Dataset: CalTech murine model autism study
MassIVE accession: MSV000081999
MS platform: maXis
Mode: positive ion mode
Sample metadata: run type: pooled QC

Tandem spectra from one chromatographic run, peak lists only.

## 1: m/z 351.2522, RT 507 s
LARGE, 20-100% | 351.251
SMALL, 0-20% | 349.247 349.172 348.739 330.203 316.097 315.155 305.916 237.219 149.137

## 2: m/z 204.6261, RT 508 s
LARGE, 20-100% | 193.119 167.020 149.012
SMALL, 0-20% | 202.128 193.193 193.089 190.100 184.113 131.004 121.101

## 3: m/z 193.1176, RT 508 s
LARGE, 20-100% | 193.117 172.028 160.974 149.011 148.954 135.041 131.000 116.965 112.991 94.065

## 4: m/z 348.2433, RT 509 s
LARGE, 20-100% | 348.245 329.200 311.191
SMALL, 0-20% | 329.272 311.261 237.222 223.053 167.019 149.012 131.002

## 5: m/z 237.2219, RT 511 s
LARGE, 20-100% | 237.225 121.102 97.100
SMALL, 0-20% | 227.135 217.113 215.139 204.981 163.150 150.946 80.060

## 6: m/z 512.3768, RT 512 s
LARGE, 20-100% | 510.392 509.377 348.748 348.238 329.201 184.073 104.108
SMALL, 0-20% | 392.402 311.197 224.984

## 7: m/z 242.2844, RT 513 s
LARGE, 20-100% | 242.283
SMALL, 0-20% | 238.911 233.915 194.993 191.043 165.938 154.076 153.169 97.105 95.086

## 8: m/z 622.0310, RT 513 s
LARGE, 20-100% | 622.032
SMALL, 0-20% | 619.436 619.379 477.989 351.962 331.959 327.176 311.192 290.977 247.932

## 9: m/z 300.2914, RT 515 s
LARGE, 20-100% | 300.289
SMALL, 0-20% | 295.012 263.094 244.266 230.904 218.843 163.043 117.991 99.114 95.083

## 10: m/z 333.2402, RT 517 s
LARGE, 20-100% | 333.241
SMALL, 0-20% | 331.315 309.175 297.145 291.756 279.108 226.164 184.066 173.032 171.015

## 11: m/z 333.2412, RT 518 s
LARGE, 20-100% | 333.243
SMALL, 0-20% | 323.993 309.181 303.100 287.925 262.016 260.928 254.967 178.110 172.122

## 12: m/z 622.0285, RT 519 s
LARGE, 20-100% | 622.029
SMALL, 0-20% | 619.360 609.091 518.013 473.227 351.959 329.960 309.953 247.934 215.000

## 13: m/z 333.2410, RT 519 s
LARGE, 20-100% | 333.240
SMALL, 0-20% | 331.306 298.990 287.884 279.007 224.036 209.116 201.047 161.979 118.920

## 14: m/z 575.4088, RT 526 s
LARGE, 20-100% | 575.414
SMALL, 0-20% | 573.372 399.260 398.762 398.263 395.244 386.760 386.263 343.201 209.120

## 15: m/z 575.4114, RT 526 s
LARGE, 20-100% | 575.415
SMALL, 0-20% | 398.762 398.257 386.760 386.258 343.199 218.124 209.118 181.108 149.015

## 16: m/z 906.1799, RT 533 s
LARGE, 20-100% | 551.901 551.399 374.762 374.259 337.208
SMALL, 0-20% | 552.903 552.408 375.263 206.126 197.122

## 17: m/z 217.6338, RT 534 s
LARGE, 20-100% | 206.127 197.120 167.022 149.008 81.072
SMALL, 0-20% | 197.824 197.798 95.085 83.086 74.979

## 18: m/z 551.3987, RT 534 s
LARGE, 20-100% | 374.764 374.257
SMALL, 0-20% | 551.396 375.262 338.208 337.206 335.188 197.120 149.013 131.000

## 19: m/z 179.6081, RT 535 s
LARGE, 20-100% | 177.104 168.098
SMALL, 0-20% | 159.090 158.093 153.095 147.120 140.084 138.063 135.121 131.085

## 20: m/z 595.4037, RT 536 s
LARGE, 20-100% | 336.195 335.190 317.180
SMALL, 0-20% | 595.401 358.206 337.194 321.173 319.185 318.182

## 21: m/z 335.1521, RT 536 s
LARGE, 20-100% | 335.155 333.147 279.089 243.054 227.057 227.036 225.043 185.011 140.984 131.000

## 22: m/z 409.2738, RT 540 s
LARGE, 20-100% | 335.190 169.027 113.002
SMALL, 0-20% | 409.277 336.198 317.176 297.283 123.118 97.099 83.084

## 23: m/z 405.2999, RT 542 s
LARGE, 20-100% | 405.304 335.190 313.254 215.181 169.028 123.118
SMALL, 0-20% | 317.179 157.107 145.103 133.103

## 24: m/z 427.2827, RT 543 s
LARGE, 20-100% | 427.284
SMALL, 0-20% | 425.707 381.265 356.249 343.214 325.202 295.678 260.853 123.086 98.976

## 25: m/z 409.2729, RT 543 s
LARGE, 20-100% | 170.028 169.027 113.000
SMALL, 0-20% | 409.268 361.928 335.191 299.297 264.269 125.129 111.116

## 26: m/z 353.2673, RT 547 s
LARGE, 20-100% | 353.263 184.073
SMALL, 0-20% | 343.224 337.280 332.287 322.265 297.145 264.260 240.124 212.129

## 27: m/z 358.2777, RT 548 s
LARGE, 20-100% | 358.276 338.349 255.292 241.129
SMALL, 0-20% | 254.290 240.133 208.994 123.122 113.134 95.085

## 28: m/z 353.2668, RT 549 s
LARGE, 20-100% | 353.268 184.075
SMALL, 0-20% | 351.268 343.292 338.346 332.221 279.725 265.281 264.272 86.098

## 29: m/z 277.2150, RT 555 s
LARGE, 20-100% | 277.219 166.089
SMALL, 0-20% | 256.154 233.943 218.083 161.130 151.067 150.054 107.072 93.067

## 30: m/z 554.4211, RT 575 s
LARGE, 20-100% | 554.425 376.777 376.276 339.222
SMALL, 0-20% | 396.788 378.276 377.279 357.229 244.152 223.049

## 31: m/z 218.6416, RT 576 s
LARGE, 20-100% | 207.134 167.024 149.013
SMALL, 0-20% | 217.137 217.114 216.139 198.127 149.133 131.002 109.102

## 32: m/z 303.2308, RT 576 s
LARGE, 20-100% | 303.227 301.283
SMALL, 0-20% | 301.221 269.182 265.197 225.075 217.159 210.048 112.961 91.052

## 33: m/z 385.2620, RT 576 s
LARGE, 20-100% | 383.273 363.758 355.199 337.161 265.253 245.037 189.005 170.997 105.044 95.083

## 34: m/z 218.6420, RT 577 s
LARGE, 20-100% | 216.140 207.133
SMALL, 0-20% | 202.078 198.129 198.111 172.034 167.025 152.940 149.013 131.000

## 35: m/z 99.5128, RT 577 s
LARGE, 20-100% | 97.007 90.946 88.004

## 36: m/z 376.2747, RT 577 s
LARGE, 20-100% | 376.272 352.180 339.223 265.258 247.241
SMALL, 0-20% | 357.231 340.292 337.171 266.256 223.046

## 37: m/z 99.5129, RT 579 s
LARGE, 20-100% | 97.008 96.009 92.945 87.005

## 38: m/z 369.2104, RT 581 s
LARGE, 20-100% | 369.213 367.284 335.253
SMALL, 0-20% | 326.910 318.123 291.135 270.107 267.220 223.053 109.099

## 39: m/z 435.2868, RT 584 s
LARGE, 20-100% | 169.026
SMALL, 0-20% | 435.286 302.214 268.117 263.935 170.028 159.879 151.014 113.001 97.103

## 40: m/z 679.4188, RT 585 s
LARGE, 20-100% | 679.418
SMALL, 0-20% | 677.414 676.933 606.022 546.342 493.402 325.215 324.187 184.075 97.106

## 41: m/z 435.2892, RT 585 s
LARGE, 20-100% | 169.026 113.000
SMALL, 0-20% | 435.291 408.217 364.186 267.267 230.009 170.034 112.124 104.107

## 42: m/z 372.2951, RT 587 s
LARGE, 20-100% | 372.296
SMALL, 0-20% | 370.302 362.252 356.262 326.294 269.308 268.295 260.153 200.838 179.002

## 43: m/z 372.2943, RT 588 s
LARGE, 20-100% | 372.294
SMALL, 0-20% | 362.262 326.293 311.309 282.257 280.304 245.948 238.993 176.992 147.031

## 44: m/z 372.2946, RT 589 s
LARGE, 20-100% | 372.297
SMALL, 0-20% | 331.942 268.300 238.966 225.160 178.924 149.099 115.963 109.098 95.083

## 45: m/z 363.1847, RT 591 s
LARGE, 20-100% | 363.181 361.180 229.037 215.024 211.026 193.051 189.007 183.032 157.016 140.990

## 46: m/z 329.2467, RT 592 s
LARGE, 20-100% | 329.245 313.263
SMALL, 0-20% | 205.206 193.126 189.167 169.105 159.116 153.093 135.115 93.068

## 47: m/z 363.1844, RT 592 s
LARGE, 20-100% | 363.180 338.266 267.093 213.040 203.008 191.001 189.007 179.014 177.023 174.989

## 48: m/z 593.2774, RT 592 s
LARGE, 20-100% | 593.277
SMALL, 0-20% | 534.265 533.261 506.224 505.221 462.236 460.221 447.212 184.073 175.137

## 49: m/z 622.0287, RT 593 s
LARGE, 20-100% | 622.028
SMALL, 0-20% | 619.552 619.377 602.541 601.537 540.007 477.989 345.214 245.942 160.045

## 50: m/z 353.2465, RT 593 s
LARGE, 20-100% | 353.246 264.264 184.076 124.999
SMALL, 0-20% | 351.229 343.208 335.667 265.272 213.020 109.104

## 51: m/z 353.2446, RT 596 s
LARGE, 20-100% | 343.793 343.285 265.274 264.267 184.073
SMALL, 0-20% | 351.290 351.244 331.305 242.291 95.089

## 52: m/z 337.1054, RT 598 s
LARGE, 20-100% | 337.110 335.259 331.217 313.204
SMALL, 0-20% | 314.218 312.747 295.236 294.141 214.059 174.991

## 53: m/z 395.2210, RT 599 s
LARGE, 20-100% | 395.224 393.301 372.207 369.196 367.199 353.288 349.188 331.179 189.007 174.991

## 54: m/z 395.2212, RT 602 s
LARGE, 20-100% | 393.298 372.207 367.200 349.189
SMALL, 0-20% | 353.284 351.189 331.177 189.006 177.006 174.993

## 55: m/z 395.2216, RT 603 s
LARGE, 20-100% | 393.298 372.205 367.200
SMALL, 0-20% | 374.202 353.286 349.185 331.180 189.008 174.991 173.014

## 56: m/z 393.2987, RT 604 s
LARGE, 20-100% | 393.298
SMALL, 0-20% | 372.208 368.196 367.200 353.282 349.188 331.179 191.006 189.008 174.988

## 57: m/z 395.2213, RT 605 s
LARGE, 20-100% | 393.293 372.203 367.197 349.189 331.176 313.167 203.021 191.025 189.010 174.990

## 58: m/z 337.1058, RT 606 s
LARGE, 20-100% | 337.106 331.213
SMALL, 0-20% | 335.260 335.164 324.087 313.215 303.725 303.671 137.028 133.098

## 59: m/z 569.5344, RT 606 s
LARGE, 20-100% | 569.531
SMALL, 0-20% | 553.498 493.296 413.775 401.762 387.187 332.744 233.834 220.907 115.963

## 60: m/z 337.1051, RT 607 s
LARGE, 20-100% | 337.105 335.269 332.224 331.218 313.202 295.207 278.923
SMALL, 0-20% | 314.744 294.895 257.233

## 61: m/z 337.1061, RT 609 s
LARGE, 20-100% | 337.105
SMALL, 0-20% | 331.214 307.266 295.179 233.068 217.088 199.948 192.956 137.026 109.062

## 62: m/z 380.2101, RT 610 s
LARGE, 20-100% | 360.188 357.198 341.180 339.185 255.091 189.004 187.006 174.992
SMALL, 0-20% | 337.169 199.006

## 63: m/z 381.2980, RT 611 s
LARGE, 20-100% | 381.297 357.195
SMALL, 0-20% | 379.280 359.191 358.195 339.184 205.015 203.022 189.006 181.055

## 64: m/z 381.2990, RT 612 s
LARGE, 20-100% | 381.298 357.197
SMALL, 0-20% | 379.279 359.187 341.182 339.183 338.341 203.022 189.007 143.001

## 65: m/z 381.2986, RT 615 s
LARGE, 20-100% | 381.296 359.189 358.195 357.193 339.182 203.024 189.006
SMALL, 0-20% | 338.340 199.026 174.990

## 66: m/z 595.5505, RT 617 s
LARGE, 20-100% | 595.551
SMALL, 0-20% | 593.499 593.320 592.493 580.753 577.535 575.490 560.658 185.111 113.133

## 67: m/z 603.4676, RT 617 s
LARGE, 20-100% | 357.233 339.224
SMALL, 0-20% | 603.470 600.434 543.350 358.239 340.226 339.182 321.211 104.107

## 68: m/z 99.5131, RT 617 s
LARGE, 20-100% | 98.007 97.012
SMALL, 0-20% | 94.944 92.999

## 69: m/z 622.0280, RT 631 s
LARGE, 20-100% | 622.031
SMALL, 0-20% | 619.370 578.621 540.003 457.981 455.992 413.987 404.773 289.970 111.025

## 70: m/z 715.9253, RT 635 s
LARGE, 20-100% | 520.510 407.168 264.273 204.088 187.078 186.077 184.073 144.068 126.055
SMALL, 0-20% | 282.276

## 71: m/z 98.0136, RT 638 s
LARGE, 20-100% | 90.506 89.696 88.006 87.511

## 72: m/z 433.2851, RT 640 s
LARGE, 20-100% | 433.284 375.213 216.137 188.109
SMALL, 0-20% | 416.266 401.224 389.214 353.208 231.150 203.121

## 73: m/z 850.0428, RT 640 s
LARGE, 20-100% | 850.048 809.004 808.003
SMALL, 0-20% | 847.604 846.580 808.957 676.003 537.280 358.767 298.094

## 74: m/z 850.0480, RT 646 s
LARGE, 20-100% | 808.003 675.977
SMALL, 0-20% | 846.587 809.011 805.509 661.617 572.942 245.942 190.899 184.088

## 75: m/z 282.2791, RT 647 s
LARGE, 20-100% | 282.283
SMALL, 0-20% | 268.780 259.863 242.293 210.886 143.072 118.856 116.975 115.963 81.070

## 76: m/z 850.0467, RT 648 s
LARGE, 20-100% | 850.052 809.005 808.003 184.070
SMALL, 0-20% | 694.019 655.983 449.348 375.080 317.931 261.177

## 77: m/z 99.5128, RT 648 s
LARGE, 20-100% | 98.008 97.008 88.002
SMALL, 0-20% | 96.909 84.000

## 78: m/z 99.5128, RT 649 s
LARGE, 20-100% | 99.512 98.008 97.011 87.459
SMALL, 0-20% | 90.496

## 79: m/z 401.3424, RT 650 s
LARGE, 20-100% | 401.341 399.256 390.252 371.242 217.105 184.075
SMALL, 0-20% | 389.259 275.247 236.059 199.942

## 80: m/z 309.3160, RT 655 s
LARGE, 20-100% | 309.319 307.267 270.278
SMALL, 0-20% | 281.139 225.083 184.888 137.122 105.033 93.067 81.071

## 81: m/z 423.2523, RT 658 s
LARGE, 20-100% | 402.238 401.243 400.242 395.232 377.220 360.209 223.098 191.017 174.991 158.996

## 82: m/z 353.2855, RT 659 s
LARGE, 20-100% | 353.284
SMALL, 0-20% | 351.277 331.302 313.291 309.021 216.008 155.067 147.086 111.003 99.082

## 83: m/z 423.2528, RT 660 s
LARGE, 20-100% | 402.234 400.235 397.231 395.232 378.228 377.218 359.207 199.005
SMALL, 0-20% | 421.239 177.003

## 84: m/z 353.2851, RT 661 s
LARGE, 20-100% | 353.285
SMALL, 0-20% | 351.266 351.218 350.181 337.360 332.307 331.297 329.025 146.108 141.112

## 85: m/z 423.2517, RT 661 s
LARGE, 20-100% | 400.237 397.228 395.233 382.225 377.221 359.206 243.090 189.008 187.030 145.017

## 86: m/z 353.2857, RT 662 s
LARGE, 20-100% | 353.287 331.305
SMALL, 0-20% | 223.092 201.903 185.076 184.072 147.087 145.107 121.073 75.026

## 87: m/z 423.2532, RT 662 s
LARGE, 20-100% | 402.225 400.233 397.220 395.229 377.219 359.213 189.005 174.993 173.010 158.995

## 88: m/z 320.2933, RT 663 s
LARGE, 20-100% | 320.291
SMALL, 0-20% | 318.387 318.221 309.110 308.037 277.877 261.871 245.105 192.911

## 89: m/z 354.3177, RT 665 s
LARGE, 20-100% | 354.320 332.304 331.305 184.069 131.089 117.076 95.015 77.006
SMALL, 0-20% | 313.295 89.041

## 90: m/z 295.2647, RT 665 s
LARGE, 20-100% | 295.267 293.292 249.885 228.104 191.177 179.139 161.136 113.133 95.084 88.074

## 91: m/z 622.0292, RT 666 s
LARGE, 20-100% | 622.028
SMALL, 0-20% | 620.377 619.375 558.017 540.004 413.997 289.941 203.129 176.145 87.044

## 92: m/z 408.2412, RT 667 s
LARGE, 20-100% | 406.334 388.749 387.217 367.212 363.186 243.051 203.020 199.027 189.005 185.015

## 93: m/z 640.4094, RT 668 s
LARGE, 20-100% | 640.411
SMALL, 0-20% | 638.829 638.429 637.943 599.428 590.371 229.150 200.119 178.115 87.045

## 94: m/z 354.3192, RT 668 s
LARGE, 20-100% | 354.322 331.302 313.300 311.305 184.079 181.161
SMALL, 0-20% | 352.358 332.306 113.101 111.083

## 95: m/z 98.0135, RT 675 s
LARGE, 20-100% | 98.014 88.011

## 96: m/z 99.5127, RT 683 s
LARGE, 20-100% | 99.513 97.009 88.008
SMALL, 0-20% | 85.637

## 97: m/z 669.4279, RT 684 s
LARGE, 20-100% | 669.431
SMALL, 0-20% | 667.450 667.039 666.949 646.426 379.756 200.121 145.086 87.044 87.004

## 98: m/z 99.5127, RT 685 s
LARGE, 20-100% | 97.009 88.025
SMALL, 0-20% | 87.996

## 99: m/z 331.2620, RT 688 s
LARGE, 20-100% | 331.262
SMALL, 0-20% | 329.157 328.668 310.761 306.920 245.084 211.894 184.073 165.096 162.907

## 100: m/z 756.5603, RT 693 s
LARGE, 20-100% | 756.560 184.073
SMALL, 0-20% | 754.549 753.547 669.312 619.608 615.543 502.331 360.280 125.001
